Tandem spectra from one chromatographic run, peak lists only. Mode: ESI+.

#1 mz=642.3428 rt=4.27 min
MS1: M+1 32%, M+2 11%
136.0677,74 / 137.0757,76 / 186.9617,100 / 236.2512,76 / 418.5103,80 / 468.2650,81 / 574.5536,94 / 602.3646,89

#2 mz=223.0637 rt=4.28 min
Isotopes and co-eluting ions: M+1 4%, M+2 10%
74.0834,27 / 86.0594,32 / 112.1181,37 / 223.0631,100

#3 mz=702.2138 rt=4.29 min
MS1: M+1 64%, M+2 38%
101.1361,91 / 134.1448,96 / 205.7928,86 / 640.4070,94 / 668.6227,100

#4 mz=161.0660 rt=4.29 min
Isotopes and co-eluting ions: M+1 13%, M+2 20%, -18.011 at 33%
53.0390,86 / 63.9972,86 / 138.0740,100

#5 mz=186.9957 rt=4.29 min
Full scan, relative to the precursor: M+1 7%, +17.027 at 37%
90.1044,26 / 104.9927,100 / 105.1005,27 / 160.1136,26 / 163.9774,69 / 179.1527,29

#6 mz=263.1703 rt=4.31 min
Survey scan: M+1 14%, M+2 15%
101.0091,8 / 106.0163,4 / 119.0192,100 / 132.1391,3 / 137.0295,67 / 160.0454,6 / 161.0394,31 / 161.0659,88 / 179.0516,14 / 179.0762,76 / 203.1129,4 / 203.2604,4

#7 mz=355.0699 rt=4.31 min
91.0579,100 / 118.5056,16 / 125.3093,13 / 147.7531,14 / 193.8565,18 / 285.0092,58

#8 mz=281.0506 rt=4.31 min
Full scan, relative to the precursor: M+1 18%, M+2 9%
58.6242,76 / 70.5019,78 / 84.7186,82 / 86.8306,86 / 92.6155,89 / 102.4705,84 / 262.7796,100

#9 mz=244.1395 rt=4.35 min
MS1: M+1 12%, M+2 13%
80.0602,4 / 101.0088,5 / 113.9013,4 / 119.0191,100 / 129.9523,5 / 137.0295,62 / 142.0349,51 / 160.0452,27 / 161.0416,6 / 161.0659,61 / 179.0764,47 / 184.0818,6

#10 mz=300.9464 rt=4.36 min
50.3039,73 / 52.5762,85 / 57.8477,73 / 67.0671,66 / 84.2795,70 / 96.0612,77 / 99.3251,86 / 139.2846,85 / 266.2197,100

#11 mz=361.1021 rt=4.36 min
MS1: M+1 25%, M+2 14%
56.8920,41 / 135.0337,40 / 220.8285,49 / 231.9484,61 / 277.0065,100

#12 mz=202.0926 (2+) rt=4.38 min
50.6086,3 / 57.5193,3 / 79.8762,4 / 86.7861,3 / 91.4842,3 / 101.4800,3 / 102.0466,4 / 104.7802,3 / 118.0348,5 / 119.0191,11 / 136.0455,7 / 137.0288,5 / 142.0347,17 / 160.0455,100 / 161.0415,4 / 165.2337,4 / 172.8166,3 / 178.0560,68

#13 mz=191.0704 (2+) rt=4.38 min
107.0495,4 / 135.0805,29 / 149.0233,100 / 167.0350,3 / 167.0554,9 / 169.0342,3

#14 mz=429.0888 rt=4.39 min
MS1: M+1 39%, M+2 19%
50.5508,41 / 56.2263,53 / 91.0578,100 / 93.7679,49 / 95.2576,52 / 117.6096,58 / 138.4898,51 / 146.4246,57 / 151.6902,55 / 175.1963,51 / 184.6856,50 / 242.9459,62

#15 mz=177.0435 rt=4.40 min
55.0594,73 / 56.8894,76 / 118.0384,96 / 161.0623,100

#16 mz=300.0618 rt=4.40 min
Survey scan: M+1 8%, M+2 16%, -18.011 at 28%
56.3902,72 / 115.6587,83 / 171.8089,86 / 237.0097,100

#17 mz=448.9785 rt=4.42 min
67.8687,78 / 145.1210,100

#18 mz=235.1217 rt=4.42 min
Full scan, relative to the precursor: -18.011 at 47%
66.4968,84 / 73.4663,77 / 107.4980,99 / 115.8942,91 / 132.0301,100 / 149.8954,89 / 183.2744,84

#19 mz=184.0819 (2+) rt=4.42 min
88.3256,4 / 101.0091,7 / 119.0191,100 / 137.0295,73 / 142.0350,46 / 146.7472,4 / 160.0454,19 / 161.0406,4 / 161.0658,9 / 179.0512,5 / 179.0768,12

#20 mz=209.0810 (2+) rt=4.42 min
107.0496,7 / 135.0804,100 / 149.0233,24 / 167.0553,11

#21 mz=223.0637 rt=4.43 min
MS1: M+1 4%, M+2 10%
56.7955,28 / 56.7982,25 / 223.0636,100

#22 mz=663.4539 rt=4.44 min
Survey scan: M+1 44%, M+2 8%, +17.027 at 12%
66.6117,79 / 74.4804,74 / 85.4342,85 / 139.4147,100 / 324.8357,97 / 641.2062,95

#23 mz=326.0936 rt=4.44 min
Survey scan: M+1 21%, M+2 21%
62.9039,33 / 85.9806,33 / 110.0037,35 / 114.8625,41 / 137.9906,34 / 150.0015,39 / 261.0305,100 / 313.9850,37

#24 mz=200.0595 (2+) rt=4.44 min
52.9180,6 / 62.0005,7 / 65.9540,7 / 67.9865,9 / 68.3893,7 / 69.0375,8 / 69.5599,6 / 98.9756,62 / 113.5310,8 / 116.1073,11 / 116.9861,82 / 119.4181,7 / 134.9966,100 / 153.0070,29 / 153.9671,23 / 176.9829,26

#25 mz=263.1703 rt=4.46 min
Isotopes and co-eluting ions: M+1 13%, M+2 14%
101.0090,10 / 119.0191,100 / 137.0295,59 / 161.0411,21 / 161.0657,89 / 179.0517,14 / 179.0761,76 / 221.1230,5

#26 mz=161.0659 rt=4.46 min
58.9697,98 / 91.0546,95 / 101.0961,100

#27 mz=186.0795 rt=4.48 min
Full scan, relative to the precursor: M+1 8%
57.3696,15 / 98.3735,17 / 121.0168,100 / 124.2202,18 / 139.0270,61 / 144.0320,31 / 160.3813,18

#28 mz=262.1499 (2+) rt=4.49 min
50.5535,3 / 52.2306,4 / 52.8695,3 / 64.3878,3 / 71.3014,4 / 84.8747,4 / 93.6765,4 / 114.4751,4 / 142.0351,13 / 160.0453,100 / 162.3872,5 / 178.0560,64 / 193.2804,5 / 277.8675,5

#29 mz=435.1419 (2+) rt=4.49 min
61.3401,50 / 97.1288,60 / 133.2279,57 / 224.1621,56 / 361.1485,100 / 399.1678,75

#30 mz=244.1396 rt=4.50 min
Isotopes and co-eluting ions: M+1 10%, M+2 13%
96.8757,4 / 101.0091,7 / 119.0192,100 / 137.0295,61 / 142.0349,67 / 144.9659,4 / 160.0453,37 / 161.0433,6 / 161.0659,89 / 179.0521,10 / 179.0762,80 / 184.0818,6 / 205.0750,5

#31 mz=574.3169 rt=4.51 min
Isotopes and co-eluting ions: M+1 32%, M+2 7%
97.0671,81 / 204.9907,100 / 213.9944,81 / 248.0238,80

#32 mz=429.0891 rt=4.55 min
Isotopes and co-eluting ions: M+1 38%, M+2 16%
61.3693,65 / 62.1559,83 / 73.0986,77 / 82.8172,71 / 84.2190,83 / 91.0583,87 / 120.8743,77 / 136.7517,100 / 139.7051,83 / 140.3056,88

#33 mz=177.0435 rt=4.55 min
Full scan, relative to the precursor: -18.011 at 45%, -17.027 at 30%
53.6081,81 / 56.7566,86 / 76.5611,77 / 79.9694,82 / 91.6707,96 / 96.4052,89 / 153.9086,100

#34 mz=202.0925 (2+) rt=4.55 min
50.1955,3 / 53.5357,4 / 118.0346,6 / 119.0196,5 / 136.0451,5 / 137.0294,7 / 142.0345,23 / 149.1512,5 / 160.0454,100 / 162.3718,4 / 178.0558,69 / 187.0036,4 / 224.0055,4

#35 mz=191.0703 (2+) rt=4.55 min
107.0497,5 / 135.0804,31 / 149.0232,100 / 167.0551,14 / 169.0350,3

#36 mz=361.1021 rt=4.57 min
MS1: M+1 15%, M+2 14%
57.0306,28 / 123.9515,28 / 135.9239,31 / 277.0081,100

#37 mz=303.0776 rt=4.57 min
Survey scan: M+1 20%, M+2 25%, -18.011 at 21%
50.0723,89 / 53.9084,70 / 59.5335,76 / 62.4045,87 / 62.6264,86 / 64.7845,83 / 69.4745,92 / 99.4927,100 / 167.8951,90

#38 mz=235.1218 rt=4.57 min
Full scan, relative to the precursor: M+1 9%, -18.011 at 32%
52.8943,68 / 63.7255,84 / 80.2969,80 / 87.1610,76 / 101.4051,98 / 161.1871,96 / 180.0397,84 / 215.3946,100

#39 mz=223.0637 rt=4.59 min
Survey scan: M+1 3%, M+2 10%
79.8862,28 / 166.9832,28 / 223.0631,100

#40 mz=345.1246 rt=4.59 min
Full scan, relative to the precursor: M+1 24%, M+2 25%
86.9962,9 / 101.8903,9 / 185.9793,9 / 202.0337,9 / 261.0301,100 / 285.2953,15 / 314.0846,9

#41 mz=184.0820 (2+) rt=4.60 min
72.1874,3 / 76.3895,3 / 83.8093,3 / 83.8891,3 / 92.6262,3 / 101.0089,12 / 119.0191,100 / 137.0294,59 / 142.0349,37 / 160.0452,21 / 161.0658,7 / 179.0765,8

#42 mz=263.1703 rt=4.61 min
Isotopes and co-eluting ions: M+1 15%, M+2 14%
95.8968,3 / 101.0091,5 / 119.0191,90 / 137.0295,54 / 160.0453,4 / 161.0392,25 / 161.0657,100 / 179.0520,14 / 179.0760,75 / 181.0807,4 / 203.1133,4 / 221.1225,4

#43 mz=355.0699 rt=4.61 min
66.8938,13 / 69.0657,9 / 71.0764,10 / 87.9277,12 / 91.0580,100 / 105.9611,14 / 119.8438,12 / 170.9338,12 / 285.0088,42 / 355.0675,15

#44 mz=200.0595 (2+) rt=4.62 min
83.8131,6 / 89.8985,7 / 98.9758,73 / 99.2767,8 / 116.1071,8 / 116.9860,82 / 134.9966,100 / 153.0073,32 / 153.9659,8 / 176.9822,36

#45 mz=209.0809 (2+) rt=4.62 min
107.0494,7 / 135.0804,100 / 149.0233,28 / 167.0554,8

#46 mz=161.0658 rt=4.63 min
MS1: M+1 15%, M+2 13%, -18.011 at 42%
106.8971,71 / 118.9670,100 / 155.0233,69

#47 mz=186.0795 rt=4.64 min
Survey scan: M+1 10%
92.9059,17 / 121.0165,100 / 130.1167,17 / 139.0270,40 / 144.0327,41 / 158.8570,18 / 173.0953,16

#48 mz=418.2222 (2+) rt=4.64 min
50.2943,7 / 60.7372,7 / 80.1991,7 / 82.7673,7 / 86.3773,8 / 96.1034,8 / 117.0548,19 / 130.1115,8 / 135.0806,39 / 162.1704,9 / 184.0139,8 / 191.1067,100 / 209.1171,37 / 227.8713,9 / 252.8773,8 / 255.7623,8 / 285.7161,9 / 296.6142,8

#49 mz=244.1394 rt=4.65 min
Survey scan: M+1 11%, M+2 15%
58.0408,4 / 89.8685,5 / 101.0090,8 / 119.0191,100 / 137.0296,66 / 141.0835,6 / 142.0348,61 / 143.9661,5 / 160.0454,30 / 161.0409,8 / 161.0658,79 / 166.8975,5 / 172.0209,5 / 179.0525,8 / 179.0760,60 / 184.0813,5

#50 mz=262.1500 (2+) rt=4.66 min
51.7016,6 / 59.2319,5 / 60.2084,5 / 62.6233,5 / 92.1557,7 / 119.5453,5 / 142.0350,9 / 151.2316,5 / 160.0453,100 / 178.0559,64 / 178.0920,6 / 193.1309,5

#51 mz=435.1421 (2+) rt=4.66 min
62.6809,84 / 63.2089,73 / 70.4785,77 / 73.8716,79 / 81.2758,79 / 90.6264,77 / 91.1656,86 / 117.3622,85 / 152.6637,74 / 173.8319,78 / 261.7996,100 / 291.5072,78

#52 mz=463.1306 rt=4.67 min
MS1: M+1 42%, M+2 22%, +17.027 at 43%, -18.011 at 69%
75.8739,27 / 91.0579,100 / 132.8678,29 / 174.8253,31 / 223.0632,49 / 225.0431,61 / 299.0620,98 / 359.0287,32 / 359.4100,30

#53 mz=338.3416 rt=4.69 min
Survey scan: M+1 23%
57.0708,53 / 69.0708,59 / 71.0863,62 / 81.0705,43 / 83.0862,81 / 95.0858,63 / 97.1018,73 / 100.0762,29 / 111.0809,31 / 111.1171,46 / 121.1015,47 / 125.1328,30 / 135.1167,34 / 256.2637,49 / 299.0620,71 / 303.3030,32 / 321.3162,35 / 338.3404,100

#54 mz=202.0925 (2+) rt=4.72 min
65.6346,4 / 69.3535,3 / 72.5395,4 / 91.2986,4 / 95.1740,5 / 117.8048,4 / 119.0191,9 / 132.4863,5 / 136.0457,9 / 137.0293,10 / 142.0351,26 / 142.2485,4 / 160.0454,100 / 178.0559,80 / 198.2581,4 / 198.8821,5 / 208.8701,4 / 219.1017,4

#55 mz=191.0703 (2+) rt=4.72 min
107.0494,3 / 135.0803,27 / 149.0233,100 / 167.0558,12

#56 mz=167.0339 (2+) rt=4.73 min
50.8001,3 / 54.6970,4 / 56.5085,3 / 60.5437,3 / 69.7949,4 / 80.9979,4 / 83.4210,4 / 149.0233,100 / 180.7471,4

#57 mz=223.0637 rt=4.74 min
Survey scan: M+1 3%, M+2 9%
52.6752,33 / 59.1282,33 / 61.6620,36 / 63.2465,38 / 65.9201,34 / 71.2519,47 / 97.9794,37 / 189.5691,39 / 223.0639,100

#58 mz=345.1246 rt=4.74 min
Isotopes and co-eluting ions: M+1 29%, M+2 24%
61.0029,5 / 87.1007,5 / 222.0418,6 / 261.0301,100 / 280.7672,6

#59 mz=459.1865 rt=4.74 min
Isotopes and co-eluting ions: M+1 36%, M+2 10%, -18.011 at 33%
51.9811,61 / 103.0619,82 / 142.0536,74 / 191.8317,73 / 270.8184,71 / 276.1623,74 / 300.3415,73 / 308.9784,75 / 325.7394,80 / 378.1508,83 / 399.1635,100

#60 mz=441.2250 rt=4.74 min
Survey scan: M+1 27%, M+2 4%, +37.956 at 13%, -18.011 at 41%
192.8443,80 / 349.4263,84 / 400.7929,97 / 441.2234,100

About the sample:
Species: Homo sapiens
Mass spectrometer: Thermo Scientific Q Exactive Orbitrap
Sample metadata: time: 1 month after transplantation; treatment: intracerebroventricular transplantation of allogeneic neural stem cells; clinical group: secondary progressive multiple sclerosis; material: cerebrospinal fluid; method: lipidomics positive mode; time group: FU1
Dataset: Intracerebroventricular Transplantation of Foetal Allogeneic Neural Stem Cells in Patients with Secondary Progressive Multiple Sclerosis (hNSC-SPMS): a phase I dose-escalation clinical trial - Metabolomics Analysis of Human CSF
